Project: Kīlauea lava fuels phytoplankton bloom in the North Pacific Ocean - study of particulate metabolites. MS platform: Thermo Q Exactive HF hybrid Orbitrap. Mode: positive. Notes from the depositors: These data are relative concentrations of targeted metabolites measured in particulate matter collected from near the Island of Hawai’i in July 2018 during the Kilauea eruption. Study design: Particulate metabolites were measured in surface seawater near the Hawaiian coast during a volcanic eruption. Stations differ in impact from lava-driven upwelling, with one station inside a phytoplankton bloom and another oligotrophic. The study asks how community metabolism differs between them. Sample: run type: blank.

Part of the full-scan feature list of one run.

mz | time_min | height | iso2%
91.0296 | 15.07 | 1.3e5 | -
131.0351 | 15.09 | 3.6e4 | -
91.0296 | 15.10 | 1.2e5 | -
94.5461 | 15.11 | 1.0e5 | -
593.5985 | 15.13 | 2.4e5 | 13
111.0206 | 15.16 | 4.2e5 | -
132.0557 | 15.17 | 3.5e4 | -
144.9961 | 15.17 | 4.2e4 | -
111.0206 | 15.19 | 4.3e5 | -
102.1282 | 15.19 | 2.0e5 | -
94.5466 | 15.19 | 9.0e4 | -
91.0296 | 15.20 | 1.2e5 | -
94.5464 | 15.22 | 8.5e4 | -
214.9863 | 15.23 | 3.5e4 | -
111.0206 | 15.23 | 3.8e5 | -
91.0296 | 15.25 | 1.3e5 | -
94.5463 | 15.25 | 9.5e4 | -
540.5357 | 15.26 | 6.3e4 | -
106.0529 | 15.28 | 4.9e4 | -
111.0206 | 15.28 | 3.8e5 | -
131.0351 | 15.32 | 3.8e4 | -
91.0296 | 15.33 | 1.3e5 | -
750.4074 | 15.33 | 6.4e4 | 43
94.5461 | 15.43 | 1.0e5 | -
91.0296 | 15.44 | 1.2e5 | -
712.0677 | 15.46 | 3.2e4 | -
144.9952 | 15.46 | 3.9e4 | -
111.0206 | 15.48 | 3.9e5 | -
94.5462 | 15.49 | 9.5e4 | -
91.0296 | 15.49 | 1.2e5 | -
105.0451 | 15.52 | 1.0e5 | -
308.7625 | 15.53 | 3.5e4 | -
95.0495 | 15.53 | 3.2e4 | -
105.0451 | 15.55 | 1.0e5 | -
94.5465 | 15.55 | 9.0e4 | -
144.9679 | 15.56 | 4.0e4 | -
91.0296 | 15.57 | 1.2e5 | -
105.0451 | 15.59 | 1.0e5 | -
107.0608 | 15.60 | 3.3e4 | -
94.5462 | 15.62 | 1.0e5 | -
